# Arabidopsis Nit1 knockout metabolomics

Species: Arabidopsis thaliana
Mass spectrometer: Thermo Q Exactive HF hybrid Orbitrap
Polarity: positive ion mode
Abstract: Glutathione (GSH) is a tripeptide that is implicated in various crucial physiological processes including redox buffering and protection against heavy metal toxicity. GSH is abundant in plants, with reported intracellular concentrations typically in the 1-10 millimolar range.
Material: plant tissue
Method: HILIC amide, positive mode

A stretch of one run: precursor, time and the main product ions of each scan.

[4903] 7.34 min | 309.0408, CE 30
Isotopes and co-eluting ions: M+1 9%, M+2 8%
309.041:1.00

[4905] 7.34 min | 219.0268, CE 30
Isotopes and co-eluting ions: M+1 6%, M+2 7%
56.881:0.10 / 72.081:0.13 / 95.049:0.11 / 95.494:0.09 / 103.550:0.09 / 104.320:0.09 / 213.616:1.00 / 219.026:0.81

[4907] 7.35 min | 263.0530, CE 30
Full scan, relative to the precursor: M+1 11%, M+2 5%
126.092:0.01 / 150.090:0.01 / 209.130:0.01 / 263.053:1.00

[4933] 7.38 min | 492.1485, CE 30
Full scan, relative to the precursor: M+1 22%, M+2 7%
123.031:0.01 / 123.042:0.01 / 492.148:1.00

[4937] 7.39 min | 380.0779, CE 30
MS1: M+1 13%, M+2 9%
95.015:0.01 / 218.801:0.01 / 275.039:0.01 / 316.080:0.13 / 380.078:1.00

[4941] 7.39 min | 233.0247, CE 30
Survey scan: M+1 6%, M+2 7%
142.995:0.04 / 160.022:0.15 / 216.086:0.05 / 233.025:1.00

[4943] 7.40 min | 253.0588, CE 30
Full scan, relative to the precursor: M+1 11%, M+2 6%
62.884:0.01 / 211.097:0.01 / 253.059:1.00

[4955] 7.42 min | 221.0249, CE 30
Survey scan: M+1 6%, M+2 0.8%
80.966:0.09 / 101.080:0.09 / 175.086:0.41 / 216.059:0.55 / 221.025:1.00

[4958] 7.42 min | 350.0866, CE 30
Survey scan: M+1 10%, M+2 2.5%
350.084:1.00 / 350.184:0.01

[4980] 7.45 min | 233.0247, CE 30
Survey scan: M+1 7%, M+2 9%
54.040:0.02 / 106.037:0.02 / 214.857:0.18 / 233.024:1.00

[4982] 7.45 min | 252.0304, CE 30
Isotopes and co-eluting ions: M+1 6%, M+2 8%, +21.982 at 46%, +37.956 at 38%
63.005:0.01 / 63.008:0.01 / 214.897:0.02 / 252.030:1.00

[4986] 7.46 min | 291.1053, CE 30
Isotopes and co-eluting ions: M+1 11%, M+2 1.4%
290.987:0.01 / 291.028:0.01 / 291.044:0.01 / 291.105:1.00 / 291.166:0.04

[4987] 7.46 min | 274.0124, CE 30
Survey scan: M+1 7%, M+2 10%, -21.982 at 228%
274.012:1.00 / 274.274:0.01

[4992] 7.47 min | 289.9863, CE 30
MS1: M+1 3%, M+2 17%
184.907:0.03 / 200.045:0.01 / 217.861:0.01 / 289.986:1.00

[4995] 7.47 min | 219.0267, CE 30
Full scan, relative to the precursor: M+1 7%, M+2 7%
80.721:0.09 / 82.483:0.10 / 150.223:0.11 / 216.064:0.54 / 219.027:1.00

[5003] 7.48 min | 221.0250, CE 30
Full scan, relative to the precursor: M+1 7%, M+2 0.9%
76.019:0.54 / 93.091:0.54 / 114.949:0.58 / 160.079:0.56 / 175.087:1.00 / 221.026:0.97

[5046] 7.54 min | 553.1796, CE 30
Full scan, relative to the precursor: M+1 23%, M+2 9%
391.127:1.00 / 553.180:0.96

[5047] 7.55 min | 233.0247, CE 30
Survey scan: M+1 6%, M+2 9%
74.060:0.35 / 215.053:0.12 / 233.026:1.00

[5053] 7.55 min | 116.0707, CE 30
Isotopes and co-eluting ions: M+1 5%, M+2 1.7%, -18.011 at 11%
70.065:1.00 / 116.071:0.23

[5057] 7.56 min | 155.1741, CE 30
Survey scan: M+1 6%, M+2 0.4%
87.044:0.36 / 155.174:1.00

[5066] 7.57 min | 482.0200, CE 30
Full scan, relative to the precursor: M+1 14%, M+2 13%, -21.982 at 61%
104.992:0.13 / 142.939:1.00 / 165.014:0.05 / 168.046:0.03 / 200.018:0.06 / 241.012:0.14 / 257.007:0.02 / 273.002:0.04 / 304.992:0.04 / 319.967:0.04 / 336.963:0.07 / 402.063:0.02 / 418.022:0.02 / 482.020:0.52

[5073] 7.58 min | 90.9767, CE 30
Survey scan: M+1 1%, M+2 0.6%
65.533:0.89 / 73.643:0.96 / 79.569:0.92 / 85.966:1.00

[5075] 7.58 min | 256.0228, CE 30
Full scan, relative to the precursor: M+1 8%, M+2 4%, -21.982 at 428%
152.959:1.00 / 256.023:0.09

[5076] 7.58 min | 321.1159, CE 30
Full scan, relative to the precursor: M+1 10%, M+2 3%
158.061:0.01 / 321.116:1.00

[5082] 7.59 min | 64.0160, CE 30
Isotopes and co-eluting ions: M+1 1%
51.569:1.00

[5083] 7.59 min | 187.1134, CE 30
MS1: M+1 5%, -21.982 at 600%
125.021:1.00 / 143.032:0.03 / 187.113:0.36

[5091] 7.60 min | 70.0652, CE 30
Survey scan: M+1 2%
68.050:0.02 / 70.065:1.00

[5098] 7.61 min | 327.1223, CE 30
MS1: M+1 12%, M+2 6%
70.065:0.15 / 116.071:1.00 / 212.059:0.40 / 327.122:0.03

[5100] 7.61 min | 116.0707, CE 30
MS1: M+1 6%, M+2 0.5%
70.065:1.00 / 116.071:0.24

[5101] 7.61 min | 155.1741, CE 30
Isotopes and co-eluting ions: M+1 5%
69.137:0.26 / 87.044:0.37 / 155.174:1.00

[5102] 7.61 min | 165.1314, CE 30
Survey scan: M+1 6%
85.029:0.02 / 103.039:0.15 / 105.110:0.04 / 165.131:1.00

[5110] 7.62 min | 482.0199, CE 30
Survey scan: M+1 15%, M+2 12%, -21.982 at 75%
104.992:0.14 / 142.939:1.00 / 165.014:0.05 / 168.045:0.03 / 200.018:0.05 / 241.012:0.15 / 257.007:0.02 / 273.001:0.04 / 304.992:0.03 / 319.967:0.04 / 336.964:0.06 / 418.020:0.02 / 482.020:0.39

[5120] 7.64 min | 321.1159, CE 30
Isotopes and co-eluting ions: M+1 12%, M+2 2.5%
321.026:0.01 / 321.116:1.00 / 321.186:0.01 / 321.203:0.01

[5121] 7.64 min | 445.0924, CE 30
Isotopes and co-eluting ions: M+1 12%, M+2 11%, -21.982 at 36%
126.053:0.03 / 130.977:0.18 / 234.041:1.00

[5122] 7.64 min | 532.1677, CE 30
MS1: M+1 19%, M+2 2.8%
130.977:0.09 / 234.041:0.32 / 321.116:1.00

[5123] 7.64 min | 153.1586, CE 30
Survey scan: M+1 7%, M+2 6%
85.028:0.17 / 153.158:1.00

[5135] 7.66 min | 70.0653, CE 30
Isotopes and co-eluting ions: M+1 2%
68.050:0.02 / 70.065:1.00

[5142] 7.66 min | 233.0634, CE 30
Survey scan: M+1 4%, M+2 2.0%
233.008:0.01 / 233.063:1.00 / 233.108:0.01 / 233.117:0.01

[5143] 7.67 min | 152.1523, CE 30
152.038:0.01 / 152.152:1.00 / 152.174:0.01 / 152.181:0.01

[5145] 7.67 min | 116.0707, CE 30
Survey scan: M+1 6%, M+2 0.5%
70.065:1.00 / 116.071:0.24

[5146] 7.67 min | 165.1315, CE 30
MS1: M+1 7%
85.029:0.03 / 103.039:0.15 / 105.110:0.04 / 165.131:1.00

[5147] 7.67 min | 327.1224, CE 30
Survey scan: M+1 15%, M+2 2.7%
70.065:0.12 / 116.071:1.00 / 212.059:0.40 / 327.122:0.04

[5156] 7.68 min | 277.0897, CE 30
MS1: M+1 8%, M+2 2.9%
69.269:0.01 / 277.090:1.00

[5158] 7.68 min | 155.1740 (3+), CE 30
66.116:0.11 / 67.119:0.03 / 68.130:0.08 / 69.137:0.28 / 87.044:0.34 / 155.174:1.00

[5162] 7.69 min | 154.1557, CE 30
66.116:1.00 / 67.113:0.08 / 67.119:0.50 / 68.130:0.73 / 69.133:0.36

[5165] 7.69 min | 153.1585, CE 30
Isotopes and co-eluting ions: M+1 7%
66.116:0.22 / 68.130:0.16 / 153.159:1.00

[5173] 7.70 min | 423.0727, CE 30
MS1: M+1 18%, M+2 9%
175.020:0.02 / 337.073:0.03 / 359.074:0.03 / 379.082:0.19 / 423.072:1.00

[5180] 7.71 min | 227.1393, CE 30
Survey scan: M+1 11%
84.081:1.00 / 227.139:0.47

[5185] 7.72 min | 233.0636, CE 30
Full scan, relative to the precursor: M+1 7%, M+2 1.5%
101.060:0.02 / 233.063:1.00

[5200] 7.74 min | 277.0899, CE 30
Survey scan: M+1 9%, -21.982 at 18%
214.453:0.01 / 277.090:1.00

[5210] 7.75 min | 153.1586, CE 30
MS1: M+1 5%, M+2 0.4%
66.116:0.21 / 68.130:0.15 / 153.159:1.00
